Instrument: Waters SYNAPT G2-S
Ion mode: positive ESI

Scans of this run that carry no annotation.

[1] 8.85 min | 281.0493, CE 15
dominant (over 50%): 248.989 250.969. major (20 to 50%): 191.000 206.989 213.202 221.163 240.227 248.983 265.068 267.000.

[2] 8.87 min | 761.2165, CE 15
dominant (over 50%): 281.051 283.049. major (20 to 50%): 147.065 207.033 221.083 282.052 284.046 342.018 343.014 761.217.

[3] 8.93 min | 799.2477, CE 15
dominant (over 50%): 176.870 192.870 279.724 285.010 389.266 466.230 518.229 661.852 671.315 677.739.

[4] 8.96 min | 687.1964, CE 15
dominant (over 50%): 343.014. major (20 to 50%): 147.065 207.034 221.086 281.051 341.015 356.072 430.089 431.091 687.192.

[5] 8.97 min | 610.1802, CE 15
dominant (over 50%): 266.997 355.069. major (20 to 50%): 221.084 268.000 281.047 356.071. minor (5 to 20%): 222.084 357.068 400.982 539.525.

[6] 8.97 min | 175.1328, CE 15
dominant (over 50%): 113.042 138.952 156.963 162.091. major (20 to 50%): 129.070 129.102 133.037 161.095.

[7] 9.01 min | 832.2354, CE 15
dominant (over 50%): 221.084 281.050 355.069. major (20 to 50%): 266.998 341.015 356.068. minor (5 to 20%): 147.065 207.032 415.035 832.233.

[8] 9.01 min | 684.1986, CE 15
dominant (over 50%): 341.016. major (20 to 50%): 207.032 221.084 266.998 342.017 355.068 429.086. minor (5 to 20%): 149.044 430.089 431.083.

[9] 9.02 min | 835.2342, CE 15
dominant (over 50%): 221.085 281.050 355.069 356.070 357.064. major (20 to 50%): 147.065 266.997 282.050 283.048 835.239.

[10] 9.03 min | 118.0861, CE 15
dominant (over 50%): 118.088.

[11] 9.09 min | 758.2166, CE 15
dominant (over 50%): 281.050. major (20 to 50%): 147.066 207.033 221.085 282.051 341.018 429.084 758.213. minor (5 to 20%): 283.047 355.068.

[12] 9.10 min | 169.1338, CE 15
dominant (over 50%): 104.760 111.091 140.019.

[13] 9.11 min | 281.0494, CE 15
dominant (over 50%): 204.984 248.989 249.993 250.970 265.021. major (20 to 50%): 124.041 149.071 154.062 178.960 226.143.

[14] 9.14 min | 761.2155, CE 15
dominant (over 50%): 281.052 282.050 283.049 343.013 715.097. major (20 to 50%): 147.065 207.033 221.084 281.046 342.015.

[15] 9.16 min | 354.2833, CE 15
dominant (over 50%): 103.074 202.087 250.968 268.000 332.804. major (20 to 50%): 103.077 180.173 264.181 266.998 290.192.

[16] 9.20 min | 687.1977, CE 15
dominant (over 50%): 171.983 207.031 221.082 223.080 342.015 343.014 344.017 355.068 356.068 357.066.

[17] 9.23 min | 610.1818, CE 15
dominant (over 50%): 266.994 355.070. major (20 to 50%): 267.002 268.002 281.050 356.070 357.071 400.983 401.986. minor (5 to 20%): 223.083.

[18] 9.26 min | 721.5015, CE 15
dominant (over 50%): 163.076 218.986 246.784 349.186 455.424 564.664 585.341 633.454 644.501 693.444.

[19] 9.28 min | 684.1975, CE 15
dominant (over 50%): 341.016. major (20 to 50%): 147.066 207.033 221.084 281.050 342.018 355.071 429.086 430.087. minor (5 to 20%): 343.016.

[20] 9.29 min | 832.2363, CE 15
dominant (over 50%): 281.051 355.068. major (20 to 50%): 207.032 221.084 266.999 282.050 341.016 356.068 357.066. minor (5 to 20%): 147.065.

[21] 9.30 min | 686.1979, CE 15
dominant (over 50%): 266.998 341.020 342.017 343.010 355.069 356.065 357.066 429.083 430.086 431.081.

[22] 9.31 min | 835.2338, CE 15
dominant (over 50%): 221.085 281.051 283.048 355.068 356.071 357.066. major (20 to 50%): 147.066 266.999 358.072 401.985.

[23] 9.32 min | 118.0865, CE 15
dominant (over 50%): 118.086. minor (5 to 20%): 106.271.

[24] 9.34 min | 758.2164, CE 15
dominant (over 50%): 281.050. major (20 to 50%): 221.084 282.050 326.965 341.017. minor (5 to 20%): 147.065 207.033 355.068 415.036 758.218.

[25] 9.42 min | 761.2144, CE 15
dominant (over 50%): 281.050 283.048. major (20 to 50%): 207.035 282.051 341.016 342.019 343.015 344.014 431.085 761.219.

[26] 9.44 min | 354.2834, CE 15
dominant (over 50%): 103.074 134.095 250.964 251.967. major (20 to 50%): 135.891 174.127 178.145 193.066 271.215 316.740.

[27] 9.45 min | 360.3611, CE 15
dominant (over 50%): 268.297 360.360. major (20 to 50%): 105.069 172.095 342.012. minor (5 to 20%): 107.133 217.195 241.109 326.966 346.255.

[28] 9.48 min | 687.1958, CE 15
dominant (over 50%): 343.009 343.017 431.084. major (20 to 50%): 341.021 342.018 344.017 357.067 429.090 430.084 432.082.

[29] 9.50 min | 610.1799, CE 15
dominant (over 50%): 266.998 355.070. major (20 to 50%): 221.084 281.051 357.070 400.984. minor (5 to 20%): 267.997 268.995 282.051 326.963.

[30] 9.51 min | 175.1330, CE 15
dominant (over 50%): 131.069 138.948 139.032 148.077 162.087 164.044. major (20 to 50%): 103.055 119.086 157.042 161.096.

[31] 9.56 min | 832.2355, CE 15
dominant (over 50%): 281.050 355.068. major (20 to 50%): 221.084 266.999 341.017 356.069. minor (5 to 20%): 147.065 282.052 357.065 832.239.

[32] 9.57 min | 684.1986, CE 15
dominant (over 50%): 341.015 355.068 429.086. major (20 to 50%): 147.066 207.032 221.084 267.000 281.050 342.017 430.087.

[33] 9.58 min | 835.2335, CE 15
dominant (over 50%): 221.083 281.050 355.067 356.067 357.065. major (20 to 50%): 268.997 282.051 283.047 283.052 835.234.

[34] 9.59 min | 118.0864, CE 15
dominant (over 50%): 118.191.

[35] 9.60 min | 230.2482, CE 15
dominant (over 50%): 151.859. major (20 to 50%): 106.030 114.055 120.080 149.916 151.085 151.863 173.071 194.979 202.134.

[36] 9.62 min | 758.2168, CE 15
dominant (over 50%): 281.050 341.016. major (20 to 50%): 147.065 207.032 221.084 282.051 355.068. minor (5 to 20%): 342.017 415.034 758.216.

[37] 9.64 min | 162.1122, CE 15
dominant (over 50%): 106.028 120.082 134.099 162.110. major (20 to 50%): 105.136 107.070 144.102 145.087 147.115 162.114.

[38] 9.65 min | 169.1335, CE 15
dominant (over 50%): 124.066 128.060 154.068. major (20 to 50%): 136.021.

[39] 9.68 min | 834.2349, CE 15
dominant (over 50%): 221.084 266.998 281.051 355.068 356.069 357.066. major (20 to 50%): 282.050 283.049 341.017 834.238.

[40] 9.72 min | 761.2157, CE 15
dominant (over 50%): 282.052 283.050 284.049 761.220. major (20 to 50%): 147.069 266.998 281.047 281.056 343.015 505.103.

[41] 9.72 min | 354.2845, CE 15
dominant (over 50%): 103.076 250.967 285.009 286.009 311.075 339.184. major (20 to 50%): 157.092 179.117 267.002 324.978.

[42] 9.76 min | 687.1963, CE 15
dominant (over 50%): 147.065 341.018 343.012 344.015 430.085. major (20 to 50%): 209.032 223.080 266.997 268.995 431.083.

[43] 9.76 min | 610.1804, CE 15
dominant (over 50%): 281.050 355.069. major (20 to 50%): 147.067 266.999 268.002 282.051 326.962 356.070 357.069. minor (5 to 20%): 221.082.

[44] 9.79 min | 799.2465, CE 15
dominant (over 50%): 112.895 247.110 299.274 650.688 677.353 721.756. major (20 to 50%): 291.094 640.109 694.680 756.108.

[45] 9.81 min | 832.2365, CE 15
dominant (over 50%): 281.050 355.069. major (20 to 50%): 207.033 221.084 266.998 341.015 356.070. minor (5 to 20%): 147.066 282.051 832.235.

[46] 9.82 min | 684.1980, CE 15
dominant (over 50%): 341.017 429.086. major (20 to 50%): 147.065 207.032 221.085 266.999 342.017 343.012 355.069. minor (5 to 20%): 430.088.

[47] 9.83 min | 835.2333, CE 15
dominant (over 50%): 281.048 355.068 357.066. major (20 to 50%): 221.087 266.999 282.051 283.048 343.015 356.069 835.237.

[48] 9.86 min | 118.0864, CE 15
dominant (over 50%): 105.147.

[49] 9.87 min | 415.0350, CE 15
dominant (over 50%): 326.967. major (20 to 50%): 184.075 344.972 392.102. minor (5 to 20%): 145.098 176.109 177.114 194.074 210.150 297.922.

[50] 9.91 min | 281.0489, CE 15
dominant (over 50%): 147.090 180.907 198.917 216.929 250.967 265.020 268.097. major (20 to 50%): 110.070 117.068 248.987.

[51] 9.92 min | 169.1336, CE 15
dominant (over 50%): 110.096 126.046 142.960 150.035 154.027. major (20 to 50%): 126.067 169.132.

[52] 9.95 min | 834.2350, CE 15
dominant (over 50%): 281.050 355.069. major (20 to 50%): 147.067 221.084 282.050 341.015 356.071 357.066 834.237. minor (5 to 20%): 283.050.

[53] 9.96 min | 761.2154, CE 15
dominant (over 50%): 281.051 283.049. major (20 to 50%): 221.082 223.081 282.053 284.053 326.964 341.020 342.016 343.016.

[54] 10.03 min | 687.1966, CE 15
dominant (over 50%): 209.028 221.084 266.999 341.019 342.019 343.012 344.014 357.069 430.086 431.084.

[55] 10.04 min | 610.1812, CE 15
dominant (over 50%): 221.084 355.070. major (20 to 50%): 266.999 281.050 356.068 400.985. minor (5 to 20%): 164.010 269.005 326.968 357.067.

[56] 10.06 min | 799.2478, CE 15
dominant (over 50%): 721.681. major (20 to 50%): 218.198 388.044 521.428 603.497 712.334 745.375 756.295 774.658 781.356.

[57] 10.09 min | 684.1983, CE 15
dominant (over 50%): 341.017 355.069 429.087. major (20 to 50%): 147.064 207.032 221.084 266.999 281.049 342.016. minor (5 to 20%): 431.083.

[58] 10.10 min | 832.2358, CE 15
dominant (over 50%): 281.050 355.069. major (20 to 50%): 207.032 221.084 266.999 341.016 356.069 357.066. minor (5 to 20%): 282.049 415.035.

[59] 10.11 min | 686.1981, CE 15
dominant (over 50%): 221.084 341.017 342.017 356.067 431.086. major (20 to 50%): 266.999 281.047 429.090 430.090 686.197.

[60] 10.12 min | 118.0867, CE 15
dominant (over 50%): 108.329 115.055.

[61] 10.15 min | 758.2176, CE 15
dominant (over 50%): 281.050. major (20 to 50%): 147.066 221.085 282.051 326.965 341.017. minor (5 to 20%): 355.069 429.086 503.104 758.215.

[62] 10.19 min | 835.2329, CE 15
dominant (over 50%): 221.083 281.051 282.053 355.068 357.066. major (20 to 50%): 147.065 283.045 341.018 356.071 358.067.

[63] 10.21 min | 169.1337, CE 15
dominant (over 50%): 106.070. major (20 to 50%): 123.090 150.039 151.091.

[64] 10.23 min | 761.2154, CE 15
dominant (over 50%): 281.050 283.049. major (20 to 50%): 207.031 221.086 282.052 284.049 341.016 342.017 343.017 357.067.

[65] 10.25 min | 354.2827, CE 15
dominant (over 50%): 266.997. major (20 to 50%): 103.074 119.059 129.067 131.032 184.213 193.983 235.188 250.961 250.969.

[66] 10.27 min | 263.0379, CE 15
dominant (over 50%): 123.119 150.075 155.047 191.011 191.103 216.172 246.151 248.110 248.988. major (20 to 50%): 139.054.

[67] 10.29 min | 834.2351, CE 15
dominant (over 50%): 221.084 281.049 355.068 356.067. major (20 to 50%): 207.032 267.000 282.051 341.015 342.015 357.065.

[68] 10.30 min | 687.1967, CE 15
dominant (over 50%): 267.000 341.017 343.014 344.016 431.086. major (20 to 50%): 207.034 221.084 222.086 342.020 355.071.

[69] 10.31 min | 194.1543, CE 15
dominant (over 50%): 107.048 138.955 159.115 166.134 178.068 194.154. major (20 to 50%): 120.080 129.036 135.043 160.071.

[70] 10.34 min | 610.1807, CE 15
dominant (over 50%): 355.068 356.071. major (20 to 50%): 147.066 221.084 267.000 281.050 357.066 400.979. minor (5 to 20%): 282.051 402.980.

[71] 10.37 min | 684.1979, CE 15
dominant (over 50%): 341.017 429.088. major (20 to 50%): 147.066 207.032 221.083 266.999 342.017 355.068 356.069. minor (5 to 20%): 324.985.

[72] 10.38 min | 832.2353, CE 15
dominant (over 50%): 281.050 355.069. major (20 to 50%): 221.084 266.998 341.016 356.069. minor (5 to 20%): 207.033 282.050 357.066 832.234.

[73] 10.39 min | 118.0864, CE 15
dominant (over 50%): 118.087. major (20 to 50%): 102.094.

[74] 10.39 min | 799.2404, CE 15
dominant (over 50%): 156.093 370.241 524.478 528.621 536.853 597.068 623.460 730.310 763.085 767.618.

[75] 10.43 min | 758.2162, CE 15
dominant (over 50%): 281.050. major (20 to 50%): 147.066 221.084 282.052 341.017 355.069. minor (5 to 20%): 326.964 342.017 429.087 503.103.

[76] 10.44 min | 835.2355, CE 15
dominant (over 50%): 221.084 281.051 283.047 355.070 356.069 357.064. major (20 to 50%): 266.998 282.051 358.071 835.229.

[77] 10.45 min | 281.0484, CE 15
dominant (over 50%): 198.919. major (20 to 50%): 128.876 188.028 192.980 239.118 248.985 250.966 251.105 265.019 266.996.

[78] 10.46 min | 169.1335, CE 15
dominant (over 50%): 169.132. major (20 to 50%): 106.067 106.070 115.054 117.056 131.047. minor (5 to 20%): 130.075 155.980.

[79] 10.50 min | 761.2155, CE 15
dominant (over 50%): 281.050 283.049. major (20 to 50%): 147.065 282.051 328.961 341.018 343.014 431.083 505.105. minor (5 to 20%): 221.088.

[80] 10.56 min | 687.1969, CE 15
dominant (over 50%): 207.034 283.048 341.019 343.011 356.068 431.084. major (20 to 50%): 147.066 223.085 268.997 430.090.

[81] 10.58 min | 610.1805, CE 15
dominant (over 50%): 266.997 281.053 355.068. major (20 to 50%): 221.082 356.070 400.983. minor (5 to 20%): 221.089 222.086 267.997 357.064.

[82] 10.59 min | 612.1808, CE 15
dominant (over 50%): 267.000 268.994 355.068 356.071 357.059. major (20 to 50%): 221.082 221.087 281.049 282.053 358.065.

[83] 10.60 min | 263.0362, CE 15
dominant (over 50%): 106.068 142.079 168.045 191.002 201.064. major (20 to 50%): 132.068 135.099 146.097 162.104 219.187.

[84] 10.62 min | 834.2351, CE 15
dominant (over 50%): 221.084 266.998 281.050 282.051 355.065 355.072 356.070 357.066. major (20 to 50%): 147.064 341.015.

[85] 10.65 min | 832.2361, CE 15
dominant (over 50%): 355.068. major (20 to 50%): 207.032 221.084 266.998 281.050 341.016 356.069 832.234. minor (5 to 20%): 326.968 415.037.

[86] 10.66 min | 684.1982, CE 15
dominant (over 50%): 341.017. major (20 to 50%): 207.032 221.084 266.999 281.051 342.018 343.015 355.069 429.086 430.088.

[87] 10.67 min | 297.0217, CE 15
dominant (over 50%): 248.991 281.051. major (20 to 50%): 148.116 178.120 198.915 198.921 203.002 213.086 224.004 224.100.

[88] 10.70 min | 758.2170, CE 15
dominant (over 50%): 281.050 341.017. major (20 to 50%): 147.065 207.033 221.084 282.051 355.070 415.036. minor (5 to 20%): 266.999 758.217.

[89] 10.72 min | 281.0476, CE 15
dominant (over 50%): 198.918 210.131 262.182. major (20 to 50%): 105.067 153.070 175.097 207.086 248.169 266.995 268.161.

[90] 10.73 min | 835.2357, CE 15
dominant (over 50%): 281.051 355.069 356.068 357.066. major (20 to 50%): 221.082 222.085 266.999 268.001 282.048 283.053.

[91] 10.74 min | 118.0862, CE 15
dominant (over 50%): 113.120.

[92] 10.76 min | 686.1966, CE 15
dominant (over 50%): 221.083 341.016 342.017 430.088. major (20 to 50%): 207.032 225.042 343.012 355.068 356.068 431.086.

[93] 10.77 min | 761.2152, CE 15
dominant (over 50%): 281.051 282.051. major (20 to 50%): 147.064 148.066 207.031 283.048 326.964 341.018 505.103 761.209.

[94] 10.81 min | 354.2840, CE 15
dominant (over 50%): 103.078 132.071 195.116 250.965 268.982 324.976. major (20 to 50%): 252.967 311.095 336.189 339.177.

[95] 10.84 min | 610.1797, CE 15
dominant (over 50%): 221.084 266.998 355.070. major (20 to 50%): 147.065 281.050 356.069 357.065. minor (5 to 20%): 267.999 400.979 492.367.

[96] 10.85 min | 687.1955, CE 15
dominant (over 50%): 266.999 341.019 343.015 430.087 431.088. major (20 to 50%): 147.066 207.029 221.084 342.016 357.065.

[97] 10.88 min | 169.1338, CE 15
dominant (over 50%): 100.076. major (20 to 50%): 140.105 150.038 155.154 169.132.

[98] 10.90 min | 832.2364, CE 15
dominant (over 50%): 281.051 355.069. major (20 to 50%): 221.082 221.086 266.998 341.018 356.069. minor (5 to 20%): 147.066 357.066 415.036.

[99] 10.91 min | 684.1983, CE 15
dominant (over 50%): 341.017 429.086. major (20 to 50%): 147.066 221.084 266.999 281.051 342.016 343.012 355.069. minor (5 to 20%): 430.089.

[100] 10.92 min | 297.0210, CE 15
dominant (over 50%): 196.130 198.920 216.155 216.930 248.989. major (20 to 50%): 207.037 267.019 267.037 283.992 285.234.
